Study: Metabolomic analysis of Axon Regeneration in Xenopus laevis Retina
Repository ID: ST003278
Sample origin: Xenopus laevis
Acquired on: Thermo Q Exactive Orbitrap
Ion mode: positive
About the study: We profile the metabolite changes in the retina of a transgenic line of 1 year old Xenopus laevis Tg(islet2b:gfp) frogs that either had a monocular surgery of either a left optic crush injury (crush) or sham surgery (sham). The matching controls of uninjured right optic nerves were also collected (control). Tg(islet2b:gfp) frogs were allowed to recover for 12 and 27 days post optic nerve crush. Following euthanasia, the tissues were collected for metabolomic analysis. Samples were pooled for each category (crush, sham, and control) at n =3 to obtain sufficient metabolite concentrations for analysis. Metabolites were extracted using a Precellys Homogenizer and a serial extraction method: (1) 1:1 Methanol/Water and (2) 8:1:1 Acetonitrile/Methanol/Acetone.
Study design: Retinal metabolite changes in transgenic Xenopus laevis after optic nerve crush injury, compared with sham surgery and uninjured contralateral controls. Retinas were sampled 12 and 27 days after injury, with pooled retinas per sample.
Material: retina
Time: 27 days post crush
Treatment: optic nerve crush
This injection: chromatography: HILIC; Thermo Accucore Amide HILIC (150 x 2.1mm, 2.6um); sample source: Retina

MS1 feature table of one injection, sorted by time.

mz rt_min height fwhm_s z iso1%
529.4126 1.44 1.3e5 4 - -
633.2955 1.44 1.3e5 5 - -
405.2600 1.44 1.3e5 4 - -
174.1484 1.44 1.3e5 7 - -
547.3799 1.44 1.3e5 4 - -
272.2939 1.44 1.3e5 7 - -
475.3017 1.44 1.3e5 5 - -
172.1691 1.44 1.3e5 7 - -
465.2598 1.44 1.2e5 6 - -
499.2210 1.44 1.2e5 6 - -
164.0397 1.44 1.2e5 4 - -
391.1922 1.44 1.2e5 5 - -
312.3616 1.44 1.2e5 4 - -
541.2607 1.44 1.2e5 4 - -
146.9800 1.44 1.2e5 5 - -
753.5167 1.44 1.2e5 4 - -
87.0921 1.44 1.2e5 14 - -
479.2949 1.44 1.2e5 4 - -
313.1975 1.44 1.1e5 4 - -
121.9743 1.44 1.1e5 5 - -
659.3512 1.44 1.1e5 5 - -
405.0521 1.44 1.1e5 4 - -
444.3070 1.44 1.1e5 4 - -
271.2735 1.44 1.1e5 4 - -
590.4242 1.44 1.1e5 4 - -
95.0607 1.44 1.1e5 13 - -
141.1019 1.44 1.1e5 4 - -
224.1850 1.44 1.1e5 5 - -
510.4350 1.44 1.1e5 4 - -
511.0839 1.44 1.1e5 4 - -
461.3470 1.44 1.1e5 3 - -
155.1539 1.44 1.1e5 4 - -
479.0942 1.44 1.1e5 5 - -
425.2859 1.44 1.1e5 6 - -
385.2910 1.44 1.1e5 6 - -
680.4779 1.44 1.0e5 8 - -
270.3147 1.44 1.0e5 4 - -
408.3670 1.44 1.0e5 4 - -
416.2266 1.44 1.0e5 4 - -
473.2631 1.44 9.9e4 4 - -
156.0417 1.44 9.8e4 7 - -
489.3174 1.44 9.7e4 4 - -
461.2858 1.44 9.7e4 4 - -
114.1278 1.44 9.7e4 4 - -
360.3612 1.63 1.2e6 10 1 25
282.3145 1.63 1.2e6 7 - -
305.1560 1.63 1.1e6 9 1 13
532.3826 1.63 1.0e6 10 1 30
87.0920 1.63 7.6e5 4 - -
488.3564 1.63 6.8e5 10 - -
346.3092 1.63 6.5e5 10 1 22
349.1820 1.63 6.3e5 7 1 17
664.4608 1.63 5.9e5 10 1 39
698.4219 1.63 5.7e5 10 1 37
421.3158 1.63 5.5e5 8 - -
95.0606 1.63 4.8e5 4 - -
482.4035 1.63 4.5e5 8 - -
393.2080 1.63 4.5e5 7 1 19
318.2781 1.63 4.3e5 9 1 22
365.1559 1.63 4.3e5 7 - -
321.1298 1.63 3.9e5 7 - -
453.2080 1.63 3.9e5 4 1 23
478.2915 1.63 3.9e5 10 1 21
284.3220 1.63 3.8e5 6 - -
597.3378 1.63 3.7e5 4 1 31
438.3774 1.63 3.6e5 8 - -
454.3722 1.63 3.5e5 8 - -
393.2846 1.63 3.4e5 8 1 29
312.2885 1.63 3.3e5 7 1 20
553.3117 1.63 3.3e5 7 1 28
587.2727 1.63 3.3e5 4 1 31
296.2936 1.63 3.2e5 7 - -
410.3462 1.63 3.1e5 8 1 22
641.3640 1.63 3.1e5 4 1 35
314.3042 1.63 3.1e5 9 1 24
493.3118 1.63 3.1e5 7 1 30
440.3567 1.63 3.0e5 7 1 24
631.2990 1.63 3.0e5 4 1 38
121.0161 1.63 2.9e5 5 - -
537.3379 1.63 2.9e5 4 1 34
497.2340 1.63 2.6e5 7 - -
396.3306 1.63 2.5e5 4 - -
345.2300 1.63 2.5e5 10 - -
69.0453 1.63 2.5e5 5 - -
348.3249 1.63 2.5e5 9 - -
331.2079 1.63 2.4e5 9 - -
443.3326 1.63 2.4e5 7 - -
685.3903 1.63 2.4e5 4 1 38
371.0910 1.63 2.3e5 10 - -
675.3249 1.63 2.3e5 4 1 43
752.5130 1.63 2.3e5 7 1 30
285.3271 1.63 2.3e5 7 - -
449.2857 1.63 2.3e5 7 1 23
527.2730 1.63 2.2e5 9 - -
342.3354 1.63 2.2e5 7 - -
424.3618 1.63 2.1e5 10 - -
242.2834 1.63 2.1e5 10 - -
509.2860 1.63 2.1e5 4 - -
372.2579 1.63 2.1e5 10 - -
366.2910 1.63 2.1e5 10 1 32
581.3639 1.63 2.0e5 7 - -
541.2602 1.63 2.0e5 7 - -
483.2467 1.63 2.0e5 7 - -
543.2466 1.63 2.0e5 7 - -
368.4238 1.63 1.9e5 7 - -
459.3275 1.63 1.9e5 7 - -
415.3015 1.63 1.9e5 7 - -
487.3587 1.63 1.9e5 7 - -
258.2782 1.63 1.9e5 8 - -
625.3901 1.63 1.8e5 4 - -
366.3202 1.63 1.7e5 9 - -
571.2990 1.63 1.6e5 8 - -
615.3251 1.63 1.6e5 7 - -
330.3142 1.63 1.6e5 8 - -
432.2366 1.63 1.6e5 7 - -
401.2859 1.63 1.6e5 6 - -
380.3357 1.63 1.6e5 10 - -
115.1229 1.63 1.5e5 5 - -
473.3431 1.63 1.5e5 7 - -
547.3586 1.63 1.5e5 8 - -
398.2400 1.63 1.5e5 7 - -
399.3066 1.63 1.5e5 8 - -
81.9882 1.63 1.4e5 6 - -
465.2597 1.63 1.4e5 7 - -
719.3509 1.63 1.4e5 7 - -
702.5339 1.63 1.4e5 4 - -
503.3324 1.63 1.4e5 6 - -
531.3846 1.63 1.4e5 7 - -
527.4331 1.63 1.4e5 8 - -
763.3766 1.63 1.4e5 6 - -
400.3044 1.63 1.3e5 14 - -
71.0820 1.63 1.3e5 8 - -
729.4160 1.63 1.2e5 8 - -
429.3173 1.63 1.2e5 9 - -
604.3517 1.63 1.2e5 8 - -
445.3120 1.63 1.2e5 9 - -
503.3536 1.63 1.2e5 4 - -
453.1657 1.63 1.2e5 8 - -
591.3847 1.63 1.1e5 7 - -
519.3275 1.63 1.1e5 9 - -
405.2597 1.63 1.1e5 7 - -
669.4155 1.63 1.1e5 4 - -
460.3099 1.63 1.0e5 9 - -
405.0519 1.63 9.9e4 10 - -
202.1795 1.63 9.9e4 5 - -
469.4430 1.63 9.9e4 4 - -
479.0939 1.63 9.7e4 10 - -
576.4087 1.65 1.2e6 7 1 30
620.4348 1.65 1.0e6 7 1 36
610.3697 1.65 9.7e5 7 - -
566.3437 1.65 9.6e5 9 - -
654.3957 1.65 8.3e5 7 - -
498.3983 1.65 5.0e5 6 - -
708.4869 1.65 4.9e5 7 1 41
354.1475 1.65 3.8e5 9 - -
521.3346 1.65 3.7e5 7 - -
437.2343 1.65 3.4e5 9 1 22
742.4478 1.65 3.2e5 7 1 43
568.3404 1.65 2.9e5 7 - -
612.3663 1.65 2.6e5 10 - -
481.2603 1.65 2.6e5 8 1 25
656.3920 1.65 2.3e5 9 1 35
523.3209 1.65 2.2e5 7 - -
111.0917 1.65 1.9e5 13 - -
525.2864 1.65 1.8e5 6 - -
644.4923 1.65 1.4e5 6 - -
796.5395 1.65 1.4e5 6 1 42
496.4191 1.65 1.1e5 7 - -
674.5028 1.65 1.0e5 6 - -
198.0971 1.69 1.2e6 4 - -
261.1299 1.69 1.2e6 6 1 11
233.2005 1.69 9.9e5 9 1 17
299.3128 1.69 7.9e5 9 1 10
273.1662 1.69 6.8e5 6 1 13
118.1226 1.69 6.2e5 8 - -
220.0896 1.69 6.0e5 7 - -
118.0862 1.69 5.6e5 12 - -
212.1486 1.69 5.3e5 8 - -
132.1016 1.69 5.2e5 9 - -
277.1132 1.69 5.0e5 10 1 24
228.2679 1.69 4.7e5 9 - -
337.1452 1.69 4.6e5 9 1 22
195.1222 1.69 4.2e5 4 - -
328.2318 1.69 4.2e5 9 1 16
326.3770 1.69 4.2e5 10 1 19
409.1819 1.69 3.7e5 7 - -
141.1382 1.69 3.6e5 9 - -
179.0632 1.69 3.5e5 6 - -
208.1173 1.69 3.5e5 4 - -
270.2782 1.69 3.4e5 6 - -
277.1039 1.69 3.3e5 7 - -
203.1749 1.69 3.3e5 10 - -
144.9817 1.69 3.0e5 6 - -
173.1069 1.69 2.8e5 6 - -
153.1382 1.69 2.6e5 9 - -
116.1070 1.69 2.6e5 9 - -
173.0780 1.69 2.5e5 4 - -
283.3179 1.69 2.5e5 6 - -
468.4396 1.69 2.4e5 8 - -
119.1178 1.69 2.2e5 6 - -
